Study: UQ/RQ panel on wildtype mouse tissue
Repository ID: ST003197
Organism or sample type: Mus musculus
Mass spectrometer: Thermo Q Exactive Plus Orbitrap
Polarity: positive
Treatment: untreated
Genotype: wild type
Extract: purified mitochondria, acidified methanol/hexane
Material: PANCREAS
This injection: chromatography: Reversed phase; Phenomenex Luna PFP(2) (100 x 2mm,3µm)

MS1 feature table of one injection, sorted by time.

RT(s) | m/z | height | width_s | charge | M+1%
679 | 704.575 | 2.4e4 | 3 | - | -
680 | 822.610 | 2.5e4 | 3 | - | -
680 | 828.530 | 3.4e4 | 4 | - | -
680 | 891.468 | 2.3e4 | 4 | - | -
680 | 850.471 | 3.1e4 | 2 | - | -
680 | 929.581 | 2.4e4 | 3 | - | -
680 | 820.582 | 2.4e4 | 3 | - | -
681 | 835.624 | 5.4e4 | 6 | - | -
681 | 842.557 | 3.0e4 | 4 | - | -
681 | 631.562 | 2.7e4 | 2 | - | -
681 | 846.618 | 2.3e4 | 9 | - | -
681 | 928.579 | 3.2e4 | 1 | - | -
681 | 844.624 | 2.2e4 | 1 | - | -
681 | 822.611 | 2.4e4 | 1 | - | -
682 | 866.471 | 3.1e4 | 1 | - | -
682 | 835.600 | 4.6e4 | 1 | - | -
682 | 831.565 | 2.4e4 | 3 | - | -
682 | 867.508 | 2.4e4 | 10 | - | -
682 | 929.581 | 2.4e4 | 8 | - | -
682 | 759.202 | 3.2e4 | 2 | - | -
682 | 828.540 | 3.0e4 | 2 | - | -
682 | 891.445 | 2.3e4 | 1 | - | -
683 | 822.611 | 2.6e4 | 2 | - | -
683 | 820.582 | 2.8e4 | 1 | - | -
684 | 900.547 | 2.4e4 | 24 | - | -
684 | 908.499 | 2.3e4 | 1 | - | -
684 | 866.464 | 3.1e4 | 2 | - | -
684 | 798.605 | 2.2e4 | 1 | - | -
684 | 844.615 | 2.7e4 | 3 | - | -
684 | 759.215 | 4.0e4 | 3 | - | -
684 | 842.559 | 3.0e4 | 4 | - | -
684 | 777.553 | 3.2e4 | 29 | - | -
685 | 704.556 | 2.4e4 | 5 | - | -
685 | 782.868 | 2.2e4 | 1 | - | -
685 | 835.600 | 4.9e4 | 1 | - | -
686 | 831.560 | 2.2e4 | 2 | - | -
686 | 822.602 | 3.0e4 | 1 | - | -
686 | 820.589 | 2.5e4 | 2 | - | -
687 | 782.868 | 2.3e4 | 1 | - | -
687 | 835.599 | 4.6e4 | 1 | - | -
687 | 879.569 | 2.2e4 | 9 | - | -
687 | 828.542 | 3.2e4 | 2 | - | -
687 | 798.608 | 2.2e4 | 2 | - | -
688 | 843.520 | 2.2e4 | 1 | - | -
688 | 820.579 | 2.4e4 | 1 | - | -
688 | 865.590 | 2.6e4 | 4 | - | -
689 | 835.622 | 5.4e4 | 2 | - | -
689 | 844.626 | 2.2e4 | 2 | - | -
689 | 866.483 | 3.0e4 | 1 | - | -
